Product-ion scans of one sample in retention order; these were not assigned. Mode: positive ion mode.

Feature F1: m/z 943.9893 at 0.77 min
943.992:100 443.158:27 436.143:24 362.959:23 724.562:22 830.893:22 669.983:20 764.190:19 544.947:19 900.346:19 444.224:18 782.025:17 803.449:16 581.048:15 733.035:14 823.156:14 865.019:12 930.186:11 870.211:9 922.023:9 784.935:9 211.102:8

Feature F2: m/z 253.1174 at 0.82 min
253.117:100 244.043:22 85.100:21 150.923:18 107.080:16 101.063:16 139.052:16 170.055:16 198.047:15 231.000:15 235.098:13 224.058:12 213.921:11 236.162:10 97.068:9

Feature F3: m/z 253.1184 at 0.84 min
253.119:100 123.021:20 139.055:18 85.104:16 175.031:15 140.020:14 235.015:13 234.957:12 237.145:11 140.154:10 235.107:10 236.134:10 80.004:9

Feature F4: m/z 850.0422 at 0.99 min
808.001:100 175.989:42 336.057:37 315.093:35 590.935:31 675.989:31 808.126:29 635.142:28 808.992:27 340.890:26 245.941:25 415.458:25 318.919:24 491.016:23 793.903:23 808.361:23 809.998:23 227.920:21 236.959:20 439.990:19 630.008:19 360.966:19

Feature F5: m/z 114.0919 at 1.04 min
114.090:100 98.134:6

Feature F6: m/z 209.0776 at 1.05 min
209.080:100 149.061:32 193.148:23 192.100:20 90.978:19 117.093:18 191.017:18 191.132:17

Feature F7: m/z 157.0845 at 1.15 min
157.086:100 140.985:27 102.972:24 139.100:17 138.990:15

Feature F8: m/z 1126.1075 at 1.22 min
205.098:100 922.015:55 206.100:32 188.073:29 207.102:14 189.074:10 735.944:10 900.465:9 170.048:9 752.000:9 923.013:9 227.085:8 710.410:8 160.093:8 923.068:8 663.980:7 501.164:7 921.870:7 566.959:7 565.949:6 648.999:6 341.931:6

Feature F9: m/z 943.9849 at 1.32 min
943.993:100 762.378:30 753.600:28 680.045:26 658.341:21 377.991:20 477.065:19 801.180:19 670.688:17 928.187:15 819.890:13 844.842:13 687.967:12 550.932:5

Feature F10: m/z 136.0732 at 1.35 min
136.073:100

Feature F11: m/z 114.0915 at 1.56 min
114.092:100 113.100:11

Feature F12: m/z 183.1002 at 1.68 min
183.099:100 177.978:53 165.080:31 160.065:29 141.961:28 159.969:27 166.982:27 155.066:23 126.032:19 99.947:18 170.055:18 97.968:17 130.964:17

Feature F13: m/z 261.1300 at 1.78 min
261.132:100 233.017:9 241.127:9 188.072:8 237.068:8 165.129:7 256.231:6 243.116:5 259.108:4

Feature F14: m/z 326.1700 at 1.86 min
326.175:100 247.157:31 138.104:28 269.006:28 137.094:24 110.083:22 156.059:21 156.077:21 165.098:21 148.086:20 300.040:20 309.160:20 223.096:19 309.230:19 142.940:18 140.034:17 233.157:17 313.165:16 177.089:15 306.979:13 191.017:10

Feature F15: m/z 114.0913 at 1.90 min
114.092:100 113.103:30 114.066:21 114.034:13

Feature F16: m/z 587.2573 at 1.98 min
587.254:100 313.117:57 373.104:30 176.129:27 297.145:27 314.125:27 371.132:26 329.113:22 327.093:21 451.201:21 497.715:21 219.063:20 263.050:20 279.071:19 237.069:18 242.087:18 312.162:18 183.027:16 383.061:16 401.272:16 194.023:16 354.116:16

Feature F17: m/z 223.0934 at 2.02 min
223.095:100 123.043:10 137.062:10 139.966:9 115.037:9 207.016:6 205.089:6

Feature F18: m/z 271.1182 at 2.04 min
271.117:100 228.115:41 158.104:28 186.095:25 110.073:24 139.034:23 223.081:22 184.063:20 212.084:20 245.064:20 97.986:20 211.070:19 169.061:17 209.068:17 256.142:16 252.958:14 226.093:12 254.198:11 166.067:10

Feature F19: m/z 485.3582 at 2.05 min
485.363:100 225.106:27 102.094:25 249.043:25 400.327:25 272.125:23 283.262:22 309.091:21 453.183:20 151.006:18 377.658:17 483.204:17 193.051:16 341.084:16 300.092:15 253.142:13 383.115:13 428.070:13 443.208:13 251.124:12 283.111:12 483.108:12

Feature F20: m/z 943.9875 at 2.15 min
943.999:100 404.954:26 652.524:25 301.077:22 402.482:22 821.710:21 683.612:20 484.265:19 547.856:18 215.091:17 398.969:16 715.045:15 718.014:15 884.200:15 309.129:15 908.855:14 454.171:13 819.798:13 812.193:12 759.774:11 525.221:10 650.562:10

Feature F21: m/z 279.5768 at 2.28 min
268.071:100 185.080:71 277.078:42 170.044:33 127.027:32 175.002:30 177.010:28 208.032:28 251.071:27 152.050:26 251.140:26 197.080:25 259.067:25 177.087:24 252.123:23 201.020:22 207.031:22 234.095:22 187.085:21 217.049:21 168.033:20 209.073:20

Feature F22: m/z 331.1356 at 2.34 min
331.136:100 150.061:9 229.052:6 91.046:5 107.072:5 143.088:5 149.065:4 172.051:4 191.014:4 113.060:4 310.918:4 193.137:3 251.109:3 291.071:3 176.100:3 329.138:3 329.195:3 321.095:3 293.977:3 155.076:2 309.227:2

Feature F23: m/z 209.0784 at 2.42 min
209.078:100 151.116:23 177.132:11 97.064:11 117.032:11 193.148:10 149.064:8 156.894:5

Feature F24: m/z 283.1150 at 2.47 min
283.117:100 265.142:47 209.119:31 148.084:28 266.146:28 254.862:26 261.048:26 238.949:24 124.037:23 127.114:23 249.150:20 224.097:19 248.129:18 230.190:16 248.217:16 172.058:10

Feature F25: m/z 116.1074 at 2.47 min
116.107:100 80.943:16

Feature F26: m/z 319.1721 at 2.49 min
319.174:100 267.122:17 219.099:14 137.043:13 180.022:12 95.048:11 281.185:11 297.161:11 167.033:11 167.113:11 243.104:8

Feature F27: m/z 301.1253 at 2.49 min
301.126:100 114.036:20 216.123:20 226.225:18 257.131:17 141.094:17 181.122:17 95.050:15 122.080:15 228.128:15 285.121:15 237.149:14 299.128:12 239.091:12 255.126:11 291.088:11 239.060:11 282.137:11 189.112:9 108.873:9 124.101:4

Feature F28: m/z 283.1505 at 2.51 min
283.149:100 265.141:27 91.058:27 267.130:26 151.035:24 183.021:24 176.068:24 209.156:23 140.069:21 99.079:20 152.136:20 184.084:20 217.122:18 258.099:18 259.118:18 271.016:16 281.245:16 124.086:15 162.100:14 192.979:14 162.054:13 114.095:13

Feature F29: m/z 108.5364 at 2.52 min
98.513:100 90.948:15

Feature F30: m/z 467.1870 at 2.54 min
467.190:100 269.137:8 251.089:8 179.072:8 449.183:7 245.139:6 119.084:6 464.675:6 464.160:5 267.129:5 295.131:5 120.081:5 324.139:5 421.245:5 265.114:5 415.380:5 97.026:5 227.125:5 297.229:5 245.077:4 271.108:4 387.827:4

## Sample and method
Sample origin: Homo sapiens
Mass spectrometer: maXis
Sample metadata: material: skin swab, armpit; method: reverse phase C18, positive ESI, Maxis Impact II; time: Week 9; clinical group: healthy
Title: Lululemon clothes study
Repository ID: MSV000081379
